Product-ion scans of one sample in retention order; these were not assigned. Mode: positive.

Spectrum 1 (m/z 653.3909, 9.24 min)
126.0283 / 5; 137.0060 / 3; 138.1106 / 3; 166.1281 / 3; 167.1439 / 3;
179.0606 / 3; 214.0859 / 3; 287.2063 / 4; 309.1233 / 3; 309.1675 / 5;
315.1533 / 3; 327.1401 / 3; 337.1055 / 95; 338.1057 / 14; 339.1118 / 5;
339.1371 / 4; 453.9951 / 4; 544.7117 / 3; 632.6407 / 4; 636.5839 / 3;
651.4309 / 3; 653.3875 / 100

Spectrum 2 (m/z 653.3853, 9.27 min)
123.1627 / 3; 138.0738 / 4; 171.0052 / 3; 172.0909 / 3; 178.0932 / 4;
184.0698 / 3; 209.1181 / 5; 215.0239 / 8; 246.8775 / 4; 254.0719 / 4;
271.1530 / 7; 302.7257 / 5; 321.2138 / 3; 337.1067 / 48; 338.1164 / 11;
339.1099 / 5; 489.2885 / 4; 581.2963 / 4; 634.6543 / 5; 650.4520 / 4;
651.3572 / 4; 653.3900 / 100

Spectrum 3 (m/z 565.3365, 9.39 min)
123.0433 / 3; 123.0788 / 7; 123.1155 / 4; 129.0166 / 4; 139.0373 / 7;
155.0639 / 4; 183.0663 / 3; 211.0764 / 3; 224.1635 / 3; 227.0892 / 4;
264.2714 / 5; 277.1753 / 3; 281.3007 / 6; 282.2828 / 8; 310.3134 / 13;
327.3324 / 5; 402.9654 / 4; 486.9623 / 4; 524.9229 / 3; 533.9316 / 5;
563.5411 / 4; 565.3351 / 100

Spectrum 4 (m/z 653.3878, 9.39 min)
99.0827 / 4; 111.0433 / 4; 121.1011 / 7; 169.0843 / 4; 202.0511 / 4;
214.1068 / 6; 223.0719 / 4; 251.9060 / 4; 275.9827 / 4; 285.1357 / 4;
337.1057 / 74; 338.1042 / 10; 341.9234 / 4; 353.1560 / 4; 353.3424 / 4;
375.1749 / 5; 390.2531 / 4; 457.9897 / 4; 580.4402 / 4; 607.3859 / 4;
608.4000 / 5; 653.3842 / 100

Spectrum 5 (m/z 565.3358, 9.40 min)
81.0703 / 5; 109.1005 / 7; 112.9917 / 4; 135.9857 / 5; 136.9182 / 4;
137.0556 / 5; 167.0716 / 5; 208.0317 / 5; 220.9994 / 8; 228.1065 / 5;
281.1670 / 5; 282.2769 / 8; 282.3040 / 5; 283.2865 / 8; 299.3121 / 6;
310.3220 / 13; 317.1795 / 4; 323.2664 / 5; 327.3326 / 7; 337.1266 / 5;
412.2947 / 5; 565.3335 / 100

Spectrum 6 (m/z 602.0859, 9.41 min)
81.0311 / 41; 115.0757 / 19; 115.9645 / 17; 117.0907 / 100; 123.0784 / 19;
157.1053 / 36; 175.1362 / 42; 214.9878 / 21; 215.1460 / 36; 313.1976 / 23;
321.2462 / 19; 371.7519 / 22; 380.2415 / 18; 380.7644 / 30; 389.2529 / 36;
390.2397 / 19; 409.7625 / 18; 447.2988 / 45; 467.3052 / 29; 505.3474 / 44;
563.3921 / 21; 599.2160 / 20

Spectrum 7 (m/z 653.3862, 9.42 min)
86.0599 / 5; 87.0418 / 4; 119.0886 / 5; 137.0085 / 4; 197.0753 / 5;
199.0965 / 6; 205.1202 / 4; 227.0884 / 4; 234.0335 / 4; 252.1258 / 5;
254.2857 / 4; 255.1426 / 4; 264.2627 / 4; 286.8393 / 4; 331.1414 / 5;
337.1058 / 72; 338.1047 / 14; 429.2875 / 5; 467.3327 / 5; 525.3435 / 4;
650.3686 / 4; 653.3895 / 100

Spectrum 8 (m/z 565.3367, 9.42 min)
97.0640 / 3; 122.0726 / 3; 139.0517 / 3; 146.1072 / 3; 155.0333 / 3;
168.0831 / 3; 169.0563 / 3; 185.1211 / 3; 195.1437 / 3; 215.0175 / 3;
282.2781 / 19; 283.1211 / 3; 299.3078 / 6; 310.3092 / 15; 325.3277 / 3;
360.1560 / 3; 461.0814 / 3; 488.2618 / 3; 519.3417 / 3; 563.3545 / 3;
563.5590 / 3; 565.3337 / 100

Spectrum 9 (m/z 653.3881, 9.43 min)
95.0527 / 3; 108.0867 / 7; 140.0831 / 3; 166.1349 / 3; 169.0870 / 3;
170.0576 / 3; 175.1367 / 4; 243.0859 / 3; 257.1490 / 3; 264.2710 / 5;
265.2826 / 3; 337.1082 / 51; 338.1086 / 13; 339.1114 / 3; 362.2360 / 3;
386.0409 / 3; 441.1040 / 3; 554.8881 / 4; 607.3650 / 3; 632.6393 / 6;
651.6710 / 3; 653.3863 / 100

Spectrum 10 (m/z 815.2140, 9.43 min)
117.0909 / 11; 147.0678 / 16; 149.0465 / 38; 167.0573 / 26; 221.0854 / 15;
225.0437 / 15; 239.0934 / 43; 240.0962 / 12; 267.0009 / 23; 268.0077 / 8;
281.0536 / 29; 285.0146 / 17; 299.0622 / 59; 344.9769 / 10; 355.0719 / 100;
356.0743 / 30; 357.0717 / 16; 359.0259 / 18; 400.9879 / 9; 402.9664 / 14;
415.0353 / 16; 429.0912 / 22

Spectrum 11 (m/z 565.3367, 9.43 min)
77.0043 / 3; 86.0603 / 3; 93.0578 / 3; 111.0435 / 3; 123.0388 / 3;
162.9092 / 3; 169.0933 / 2; 206.1476 / 3; 211.9988 / 3; 227.0923 / 3;
282.2838 / 8; 285.0256 / 3; 299.3105 / 4; 309.2001 / 3; 310.3120 / 12;
327.3318 / 4; 344.1946 / 3; 353.2957 / 3; 435.2589 / 3; 448.1111 / 3;
562.5573 / 3; 565.3379 / 100

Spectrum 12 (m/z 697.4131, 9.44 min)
108.0865 / 6; 115.0732 / 5; 151.0983 / 4; 191.1824 / 5; 197.0881 / 5;
199.0669 / 5; 212.0337 / 5; 223.0698 / 5; 225.0430 / 7; 240.0872 / 6;
251.0990 / 6; 271.1211 / 6; 273.1824 / 4; 287.1459 / 7; 447.2121 / 5;
447.2968 / 5; 467.3121 / 10; 496.3207 / 5; 525.3580 / 7; 612.4104 / 5;
694.5064 / 4; 697.4146 / 100

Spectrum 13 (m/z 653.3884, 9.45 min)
111.0388 / 3; 116.0787 / 4; 119.0902 / 3; 126.0289 / 3; 135.0796 / 3;
150.0412 / 3; 167.0215 / 3; 190.9022 / 3; 193.0027 / 3; 195.0286 / 4;
209.0103 / 3; 233.1656 / 4; 252.1485 / 3; 291.2271 / 4; 317.0942 / 3;
331.1591 / 3; 337.1060 / 72; 338.1138 / 20; 519.2771 / 3; 607.3835 / 4;
651.3715 / 3; 653.3869 / 100

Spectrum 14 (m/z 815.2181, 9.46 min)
117.0878 / 19; 149.0428 / 30; 150.0484 / 28; 167.0609 / 33; 221.0898 / 20;
224.0653 / 13; 225.0428 / 30; 240.0959 / 15; 248.9887 / 17; 250.9663 / 16;
266.9964 / 23; 281.0530 / 17; 285.0124 / 25; 295.1053 / 17; 299.0626 / 60;
303.0161 / 14; 344.9699 / 16; 355.0707 / 100; 359.0320 / 17; 429.0887 / 13;
503.1032 / 16; 764.5213 / 29

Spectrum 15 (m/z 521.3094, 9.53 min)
86.1006 / 8; 105.0823 / 6; 109.1029 / 5; 121.1023 / 5; 123.1202 / 8;
130.0899 / 7; 139.1068 / 7; 143.8584 / 5; 145.0642 / 6; 167.0489 / 5;
178.9628 / 5; 214.0887 / 5; 218.8543 / 5; 223.0472 / 5; 224.0649 / 5;
237.0973 / 5; 277.1049 / 6; 299.0630 / 15; 344.9870 / 6; 417.0460 / 5;
519.2298 / 5; 521.3118 / 100

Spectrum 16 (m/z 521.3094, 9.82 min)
83.0822 / 4; 112.0088 / 4; 127.1500 / 4; 132.1006 / 4; 149.0616 / 5;
182.0816 / 4; 192.9804 / 4; 199.0468 / 3; 208.0308 / 3; 214.1216 / 4;
223.0649 / 3; 225.0368 / 5; 225.1203 / 4; 239.0922 / 4; 252.7519 / 4;
254.1954 / 4; 263.8978 / 5; 285.0233 / 4; 299.0577 / 12; 300.0645 / 5;
460.2757 / 4; 521.3109 / 100

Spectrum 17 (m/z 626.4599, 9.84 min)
81.0680 / 6; 87.0440 / 36; 99.0822 / 19; 101.0950 / 15; 108.0861 / 46;
115.0752 / 30; 116.0790 / 6; 117.0922 / 100; 118.0937 / 11; 137.1085 / 14;
137.1354 / 6; 157.1219 / 6; 158.1305 / 7; 175.1339 / 54; 175.1600 / 7;
176.1375 / 5; 233.1769 / 16; 251.1958 / 5; 261.1332 / 5; 291.2246 / 5;
623.0327 / 9; 623.3434 / 5

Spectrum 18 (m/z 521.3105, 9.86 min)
113.1304 / 3; 123.0392 / 3; 138.0107 / 4; 157.0859 / 3; 170.0896 / 5;
181.0535 / 3; 200.0202 / 3; 223.0668 / 14; 227.0651 / 3; 235.0156 / 4;
243.8902 / 3; 249.9876 / 3; 271.1557 / 5; 281.0491 / 3; 281.1848 / 3;
283.0428 / 3; 299.0630 / 12; 300.0640 / 5; 415.0318 / 5; 474.9009 / 3;
519.3716 / 4; 521.3136 / 100

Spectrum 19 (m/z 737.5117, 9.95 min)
99.0795 / 24; 117.0941 / 30; 137.0574 / 25; 157.1257 / 17; 175.1322 / 37;
186.1227 / 25; 302.7047 / 22; 350.2155 / 21; 380.2456 / 20; 389.2588 / 25;
437.7720 / 22; 438.2881 / 56; 438.3361 / 21; 447.2834 / 26; 467.3214 / 100;
496.3292 / 27; 525.3486 / 57; 551.0729 / 15; 554.3718 / 51; 563.3739 / 31;
612.4129 / 22; 679.4620 / 18

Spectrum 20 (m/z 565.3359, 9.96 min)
105.0140 / 3; 111.0807 / 3; 135.1139 / 6; 174.9951 / 7; 227.0975 / 7;
229.1311 / 4; 237.1138 / 5; 243.8180 / 4; 265.2501 / 4; 266.2629 / 5;
266.7307 / 3; 281.1441 / 4; 282.2815 / 18; 283.2893 / 6; 309.2972 / 4;
309.3275 / 5; 310.3148 / 6; 327.3354 / 7; 329.1701 / 4; 519.3333 / 3;
525.1100 / 4; 565.3351 / 100

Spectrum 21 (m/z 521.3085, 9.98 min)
104.0083 / 4; 111.0399 / 4; 121.1019 / 4; 138.9512 / 4; 157.0804 / 4;
162.9068 / 5; 180.8678 / 6; 185.0760 / 5; 186.0292 / 4; 190.9003 / 4;
205.1039 / 4; 208.9864 / 4; 225.0437 / 6; 261.0872 / 4; 283.0385 / 6;
283.1265 / 6; 353.1482 / 5; 376.7920 / 4; 395.3465 / 5; 467.2554 / 5;
519.3661 / 6; 521.3082 / 100

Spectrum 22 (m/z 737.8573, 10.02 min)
81.0315 / 44; 117.0931 / 60; 132.9900 / 47; 155.0327 / 40; 226.9549 / 38;
251.1306 / 35; 284.8236 / 42; 288.1935 / 35; 351.2303 / 56; 389.2533 / 100;
409.2785 / 36; 438.2848 / 52; 438.7979 / 56; 445.2776 / 35; 467.3163 / 53;
467.8145 / 56; 496.3220 / 46; 505.3312 / 58; 525.3605 / 51; 563.3875 / 56;
640.4210 / 36; 690.4772 / 50

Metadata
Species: Homo sapiens
MS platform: maXis
Material: stool
Extract: ethanol extraction
Recent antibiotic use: <1 month
Study: CMI - UVA Fecal Metabolomics 10.11.2018
